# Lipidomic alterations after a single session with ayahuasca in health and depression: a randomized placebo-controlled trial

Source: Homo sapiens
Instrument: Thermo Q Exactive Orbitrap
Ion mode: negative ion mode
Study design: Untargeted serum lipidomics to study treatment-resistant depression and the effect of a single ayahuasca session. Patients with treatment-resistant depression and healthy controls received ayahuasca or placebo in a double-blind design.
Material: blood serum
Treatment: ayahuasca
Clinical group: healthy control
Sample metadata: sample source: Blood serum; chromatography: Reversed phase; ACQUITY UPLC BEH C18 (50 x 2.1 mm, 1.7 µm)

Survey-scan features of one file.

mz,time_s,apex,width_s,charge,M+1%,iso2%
567.3784,633,3.7e5,36,-,-,-
350.8503,633,3.5e5,31,-,-,-
531.2850,633,3.3e5,19,-,-,-
401.9995,633,3.2e5,12,-,-,-
174.9925,633,2.7e5,23,-,-,-
561.3263,633,2.6e5,8,-,-,-
317.1971,633,2.5e5,11,-,-,-
468.8368,633,2.5e5,7,-,-,-
366.2706,633,2.5e5,11,-,-,-
320.9961,633,2.4e5,13,-,-,-
354.9258,633,2.4e5,11,-,-,-
469.3114,633,2.2e5,38,-,-,-
112.9824,633,1.9e5,5,-,-,-
124.8473,633,1.8e5,11,-,-,-
724.2878,633,4.1e5,23,-,-,-
285.0264,633,3.4e5,40,-,-,-
471.2814,633,2.9e5,10,-,-,-
209.9342,633,2.8e5,28,-,-,-
314.8734,633,2.5e5,9,-,-,-
334.9384,633,2.4e5,16,-,-,-
196.9944,634,4.0e5,38,-,-,-
294.8885,634,3.6e5,33,-,-,-
396.9830,634,3.6e5,49,-,-,-
447.3339,634,3.0e5,9,-,-,-
819.5954,634,3.0e5,6,-,-,-
216.0045,634,2.9e5,42,-,-,-
496.8906,634,2.9e5,36,-,-,-
557.3009,634,2.7e5,16,-,-,-
418.9551,634,2.6e5,9,-,-,-
140.9723,634,2.5e5,80,-,-,-
417.3228,634,1.9e5,5,-,-,-
256.9461,635,4.0e5,43,-,-,-
561.4525,635,3.1e5,13,-,-,-
301.0778,635,2.4e5,13,-,-,-
141.0532,635,1.8e5,6,-,-,-
316.9246,635,3.4e5,25,-,-,-
621.4738,635,3.4e5,12,-,-,-
254.9065,635,2.6e5,8,-,-,-
245.1031,635,2.5e5,24,-,-,-
382.9156,635,2.3e5,6,-,-,-
306.0267,636,3.6e5,56,-,-,-
743.3354,636,3.6e5,21,-,-,-
464.0159,636,3.0e5,58,-,-,-
300.9123,636,2.4e5,26,-,-,-
253.2174,636,2.3e5,4,-,-,-
492.9623,637,3.1e5,50,-,-,-
397.9312,637,2.7e5,16,-,-,-
407.2825,637,2.3e5,9,-,-,-
525.3099,637,2.0e5,6,-,-,-
203.0297,637,1.9e5,9,-,-,-
750.3045,638,3.7e5,28,-,-,-
300.0810,638,3.1e5,71,-,-,-
113.0609,638,2.5e5,6,-,-,-
241.1446,638,2.2e5,12,-,-,-
428.9155,638,4.2e5,38,3,49,-
612.3672,638,3.3e5,16,-,-,-
630.3420,638,3.1e5,34,-,-,-
416.9418,638,2.9e5,31,-,-,-
323.2205,638,2.8e5,16,-,-,-
478.9859,638,2.6e5,47,-,-,-
465.2636,638,2.1e5,4,-,-,-
483.2637,639,4.3e5,34,-,-,-
487.2905,639,2.8e5,25,-,-,-
403.1974,639,2.4e5,5,-,-,-
187.0977,639,2.2e5,13,-,-,-
420.9169,639,1.8e5,3,-,-,-
396.8767,640,3.3e5,48,-,-,-
639.2647,640,3.1e5,13,-,-,-
257.1034,640,2.8e5,8,-,-,-
484.3128,640,2.8e5,17,-,-,-
264.1609,640,2.6e5,16,-,-,-
377.9672,640,2.5e5,7,-,-,-
421.2032,640,2.3e5,3,-,-,-
456.9344,640,2.9e5,6,-,-,-
287.9117,640,2.6e5,4,-,-,-
198.9756,640,2.1e5,5,-,-,-
711.3042,641,3.5e5,24,-,-,-
608.4535,641,3.2e5,4,-,-,-
769.3668,641,3.1e5,12,-,-,-
438.9795,641,2.6e5,13,-,-,-
203.9908,642,3.3e5,44,-,-,-
572.8227,642,3.2e5,6,-,-,-
202.9970,642,3.1e5,13,-,-,-
353.9295,642,3.0e5,33,-,-,-
709.3456,642,2.3e5,6,-,-,-
141.0227,642,4.2e5,30,-,-,-
869.6104,642,3.0e5,13,-,-,-
300.9124,642,2.1e5,8,-,-,-
568.3533,643,4.2e5,28,-,-,-
478.9341,643,4.1e5,45,-,-,-
670.5746,643,3.2e5,24,-,-,-
643.5551,643,3.2e5,45,-,-,-
135.0452,643,2.4e5,4,-,-,-
705.6767,644,4.3e5,11,-,-,-
297.0081,644,3.7e5,33,-,-,-
355.0109,644,3.5e5,71,-,-,-
328.8849,644,2.9e5,50,-,-,-
483.0019,644,2.4e5,27,-,-,-
376.8916,644,2.4e5,6,-,-,-
500.9164,645,3.2e5,24,-,-,-
